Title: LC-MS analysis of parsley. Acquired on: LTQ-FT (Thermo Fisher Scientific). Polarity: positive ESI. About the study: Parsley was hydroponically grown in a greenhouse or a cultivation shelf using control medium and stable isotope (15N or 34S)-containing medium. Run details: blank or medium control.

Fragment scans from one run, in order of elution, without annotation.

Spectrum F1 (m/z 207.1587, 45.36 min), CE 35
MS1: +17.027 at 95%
strong (>30%): 133.008 145.052 151.076
medium (5-30%): 88.987 189.127
weak (<5%): 106.985 161.073 166.000 179.073 190.932

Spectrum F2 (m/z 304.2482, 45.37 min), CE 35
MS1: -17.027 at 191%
strong (>30%): 240.834 262.912 286.022 286.960
medium (5-30%): 183.107 258.283 259.024 264.010 268.931 292.181
weak (<5%): 113.046 158.943 161.182 215.125 222.826 245.904 255.003 277.107

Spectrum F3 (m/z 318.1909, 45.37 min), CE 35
strong (>30%): 283.146 300.072 301.139
medium (5-30%): 122.881 139.077 141.080 155.039 229.249 229.976 237.120 264.953 269.052 272.775 276.929 277.882 287.291
weak (<5%): 179.168 294.813

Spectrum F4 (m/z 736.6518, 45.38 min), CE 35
strong (>30%): 678.916 700.592 706.229 717.973 719.633
medium (5-30%): 467.218 562.032 692.481

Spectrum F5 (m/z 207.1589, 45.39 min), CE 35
strong (>30%): 132.958 145.044 151.078
medium (5-30%): 88.892 189.095
weak (<5%): 106.970 123.059 165.188 166.036

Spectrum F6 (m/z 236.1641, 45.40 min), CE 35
strong (>30%): 166.033
medium (5-30%): 151.005
weak (<5%): 180.093 218.102 221.111

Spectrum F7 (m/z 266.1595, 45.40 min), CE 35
strong (>30%): 248.050 249.109 250.893
medium (5-30%): 96.977 220.243 224.937 237.942
weak (<5%): 117.978 120.935 139.092 222.211 224.188 230.104 230.893

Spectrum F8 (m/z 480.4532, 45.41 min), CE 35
strong (>30%): 195.185 207.140 290.322 306.206 372.818 382.447 413.820 433.908 443.963 462.257 462.994
medium (5-30%): 152.828 177.000 193.060 374.290 435.327 438.919 451.975

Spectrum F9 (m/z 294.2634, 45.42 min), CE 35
strong (>30%): 249.067
medium (5-30%): 230.935 252.764 276.164
weak (<5%): 101.030 121.159 123.069 172.931 229.961 277.085

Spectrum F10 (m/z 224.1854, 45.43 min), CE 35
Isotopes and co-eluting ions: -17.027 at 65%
strong (>30%): 182.803 206.979
medium (5-30%): 208.074
weak (<5%): 154.100 178.118 200.843

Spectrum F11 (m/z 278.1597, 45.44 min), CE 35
strong (>30%): 214.860 236.145 236.996 260.206 261.123
medium (5-30%): 125.143 127.104 155.188 174.091 201.141 201.997 233.129 235.241 250.193
weak (<5%): 114.977 161.872 184.038 221.052

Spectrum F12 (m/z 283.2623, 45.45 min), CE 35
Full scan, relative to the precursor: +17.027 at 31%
strong (>30%): 247.253 265.194
medium (5-30%): 109.064 121.076 123.076 135.031 137.116 149.029 155.138 163.129 177.176 208.923 213.231 223.094 226.897 236.961 241.181 268.111
